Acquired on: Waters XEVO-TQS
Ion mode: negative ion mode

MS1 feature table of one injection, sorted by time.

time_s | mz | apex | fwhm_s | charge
439 | 257.679 | 1.0e6 | 21 | -
439 | 138.857 | 9.8e5 | 11 | -
439 | 99.866 | 8.1e5 | 11 | -
441 | 255.950 | 1.1e6 | 18 | -
444 | 164.978 | 4.8e6 | 8 | -
444 | 164.722 | 4.1e6 | 8 | -
444 | 61.835 | 3.3e6 | 8 | -
444 | 61.899 | 3.1e6 | 8 | -
444 | 62.155 | 2.1e6 | 8 | -
444 | 172.852 | 1.8e6 | 18 | -
444 | 282.646 | 1.6e6 | 61 | -
446 | 450.109 | 1.7e6 | 47 | -
446 | 216.386 | 1.3e6 | 34 | -
446 | 478.467 | 1.2e6 | 37 | -
449 | 160.752 | 3.0e6 | 13 | -
452 | 133.607 | 1.2e7 | 13 | -
452 | 273.363 | 1.2e7 | 16 | -
452 | 309.469 | 1.1e7 | 11 | -
452 | 311.005 | 1.0e7 | 11 | -
452 | 311.133 | 9.7e6 | 13 | -
452 | 309.917 | 9.5e6 | 11 | -
452 | 289.112 | 9.3e6 | 8 | -
452 | 310.621 | 9.0e6 | 18 | -
452 | 289.048 | 9.0e6 | 11 | -
452 | 309.725 | 8.9e6 | 11 | -
452 | 70.671 | 8.7e6 | 13 | -
452 | 309.981 | 8.7e6 | 11 | -
452 | 310.045 | 8.6e6 | 11 | -
452 | 311.070 | 8.6e6 | 11 | -
452 | 309.533 | 8.4e6 | 16 | -
452 | 310.877 | 8.3e6 | 8 | -
452 | 70.863 | 8.1e6 | 13 | -
452 | 70.799 | 8.0e6 | 13 | -
452 | 309.661 | 7.8e6 | 8 | -
452 | 310.493 | 7.8e6 | 11 | -
452 | 70.927 | 7.7e6 | 13 | -
452 | 134.375 | 7.5e6 | 11 | -
452 | 309.853 | 7.4e6 | 11 | -
452 | 310.941 | 7.2e6 | 11 | -
452 | 310.557 | 7.1e6 | 11 | -
452 | 386.928 | 7.1e6 | 8 | -
452 | 70.991 | 7.1e6 | 13 | -
452 | 310.237 | 7.1e6 | 11 | -
452 | 310.429 | 6.9e6 | 11 | -
452 | 310.685 | 6.8e6 | 11 | -
452 | 309.789 | 6.8e6 | 11 | -
452 | 71.119 | 6.8e6 | 13 | -
452 | 134.823 | 6.7e6 | 11 | -
452 | 70.735 | 6.6e6 | 13 | -
452 | 71.247 | 6.5e6 | 13 | -
452 | 88.790 | 6.4e6 | 13 | -
452 | 70.543 | 6.0e6 | 18 | -
452 | 88.918 | 5.9e6 | 13 | -
452 | 88.854 | 5.9e6 | 13 | -
452 | 88.598 | 5.8e6 | 11 | -
452 | 387.120 | 5.7e6 | 11 | -
452 | 134.887 | 5.6e6 | 13 | -
452 | 88.662 | 5.6e6 | 13 | -
452 | 71.311 | 5.3e6 | 8 | -
452 | 386.864 | 5.1e6 | 11 | -
452 | 134.759 | 5.1e6 | 11 | -
452 | 386.736 | 5.1e6 | 11 | -
452 | 290.520 | 5.0e6 | 13 | -
452 | 134.695 | 4.9e6 | 21 | -
452 | 88.726 | 4.9e6 | 18 | -
452 | 387.248 | 4.5e6 | 11 | -
452 | 89.302 | 3.9e6 | 13 | -
452 | 386.544 | 3.8e6 | 11 | -
452 | 386.416 | 3.5e6 | 11 | -
452 | 134.567 | 3.4e6 | 11 | -
452 | 70.479 | 3.1e6 | 13 | -
452 | 134.631 | 3.0e6 | 26 | -
452 | 311.326 | 3.0e6 | 11 | -
452 | 116.000 | 2.9e6 | 16 | -
452 | 160.880 | 2.9e6 | 21 | -
452 | 135.335 | 2.7e6 | 13 | -
452 | 115.744 | 2.7e6 | 13 | -
452 | 174.901 | 2.5e6 | 13 | -
452 | 175.157 | 2.4e6 | 16 | -
452 | 115.936 | 2.2e6 | 11 | -
452 | 88.470 | 1.9e6 | 11 | -
452 | 174.581 | 1.5e6 | 13 | -
452 | 161.008 | 1.5e6 | 11 | -
452 | 131.942 | 1.4e6 | 13 | -
452 | 132.070 | 1.4e6 | 18 | -
454 | 133.543 | 1.2e7 | 13 | -
454 | 288.856 | 1.2e7 | 16 | -
454 | 276.372 | 1.1e7 | 11 | -
454 | 288.664 | 1.1e7 | 16 | -
454 | 291.096 | 1.1e7 | 8 | -
454 | 290.840 | 1.1e7 | 11 | -
454 | 288.792 | 1.1e7 | 11 | -
454 | 291.160 | 1.0e7 | 8 | -
454 | 290.968 | 9.6e6 | 13 | -
454 | 288.728 | 9.5e6 | 11 | -
454 | 288.984 | 9.1e6 | 11 | -
454 | 288.535 | 9.0e6 | 11 | -
454 | 276.820 | 9.0e6 | 11 | -
454 | 276.436 | 8.6e6 | 11 | -
454 | 310.749 | 8.5e6 | 16 | -
